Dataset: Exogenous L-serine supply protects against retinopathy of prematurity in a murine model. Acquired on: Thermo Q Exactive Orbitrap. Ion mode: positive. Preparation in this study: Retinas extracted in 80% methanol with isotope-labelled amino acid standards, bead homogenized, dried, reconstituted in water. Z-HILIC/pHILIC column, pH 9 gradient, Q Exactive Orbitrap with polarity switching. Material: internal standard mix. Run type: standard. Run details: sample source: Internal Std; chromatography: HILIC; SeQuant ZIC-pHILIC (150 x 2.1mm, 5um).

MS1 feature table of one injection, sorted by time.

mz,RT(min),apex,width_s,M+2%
84.674,0.14,6.3e3,4,-
324.844,0.16,4.0e4,7,-
167.106,0.16,3.4e4,13,-
74.085,0.16,2.7e4,7,-
96.081,0.16,1.3e4,23,-
354.162,0.16,1.1e4,47,-
164.106,0.16,9.7e3,15,-
304.174,0.16,9.0e3,17,-
95.024,0.16,7.2e3,11,-
387.135,0.16,6.7e3,18,-
105.953,0.19,5.5e4,6,-
192.887,0.19,3.7e4,11,-
144.950,0.19,3.7e4,6,-
194.885,0.19,3.5e4,13,-
104.107,0.19,2.8e4,160,-
322.846,0.19,2.5e4,7,-
200.183,0.19,2.2e4,13,-
195.087,0.19,2.2e4,13,-
142.122,0.19,2.1e4,82,-
128.070,0.19,1.9e4,52,-
185.117,0.19,1.6e4,18,-
202.143,0.19,1.4e4,10,-
371.162,0.19,1.3e4,36,-
123.080,0.19,1.1e4,22,-
369.223,0.19,8.8e3,9,-
139.111,0.19,7.6e3,17,-
149.096,0.19,6.8e3,14,-
236.909,0.19,6.6e3,9,-
228.231,0.22,5.1e4,99,-
186.185,0.22,3.5e4,36,-
536.164,0.22,2.5e4,13,31
74.108,0.22,2.1e4,15,-
357.146,0.22,1.6e4,21,-
97.065,0.22,1.5e4,25,-
111.081,0.22,1.4e4,29,-
196.884,0.22,9.1e3,18,-
109.065,0.22,8.7e3,42,-
234.911,0.22,8.6e3,13,-
125.096,0.22,8.6e3,68,-
73.065,0.22,8.1e3,86,-
355.933,0.22,7.1e3,82,-
393.296,0.22,6.3e3,10,-
211.132,0.22,6.0e3,17,-
148.096,0.22,6.0e3,10,-
171.101,0.22,6.0e3,6,-
145.014,0.24,3.8e4,10,-
303.215,0.24,3.5e4,65,-
144.951,0.24,3.1e4,13,-
206.066,0.24,2.3e4,99,-
174.127,0.24,2.1e4,39,-
74.086,0.24,1.6e4,9,-
146.948,0.24,1.4e4,9,-
353.935,0.24,1.3e4,115,-
138.055,0.24,1.1e4,26,-
115.075,0.24,1.0e4,84,-
144.102,0.24,8.5e3,136,-
139.075,0.24,7.2e3,35,-
375.214,0.24,6.5e3,6,-
320.242,0.26,1.2e4,23,-
229.143,0.26,1.1e4,25,-
157.133,0.26,1.1e4,88,-
114.044,0.26,7.6e3,17,-
213.184,0.26,7.1e3,21,-
195.137,0.26,6.9e3,64,-
124.039,0.28,1.3e4,46,-
153.090,0.28,1.1e4,47,-
142.086,0.28,9.8e3,98,-
183.101,0.28,8.0e3,67,-
121.101,0.28,7.6e3,104,-
664.455,0.28,6.2e3,14,-
213.159,0.30,1.3e4,82,-
107.086,0.30,9.1e3,96,-
185.153,0.30,8.8e3,25,-
304.219,0.30,6.6e3,47,-
151.111,0.30,6.6e3,25,-
119.081,0.33,1.3e4,11,-
228.195,0.35,6.1e3,19,-
364.268,0.37,2.6e4,183,-
217.106,0.37,1.4e4,43,-
230.139,0.37,1.3e4,154,-
447.346,0.37,1.1e4,23,-
83.050,0.37,9.2e3,141,-
83.086,0.37,8.8e3,65,-
105.070,0.37,7.2e3,36,-
206.024,0.40,1.0e4,65,-
177.127,0.40,7.5e3,35,-
179.106,0.40,7.2e3,25,-
348.245,0.40,6.4e3,8,-
227.200,0.40,6.1e3,14,-
114.128,0.42,2.7e4,23,-
123.117,0.42,6.7e3,35,-
155.106,0.42,6.6e3,58,-
93.070,0.42,6.5e3,27,-
225.195,0.46,7.1e3,96,-
200.073,0.46,6.3e3,26,-
172.133,0.46,6.3e3,30,-
117.066,0.48,2.4e4,7,-
151.098,0.48,1.9e4,11,-
144.076,0.48,1.3e4,11,-
181.108,0.48,9.7e3,19,-
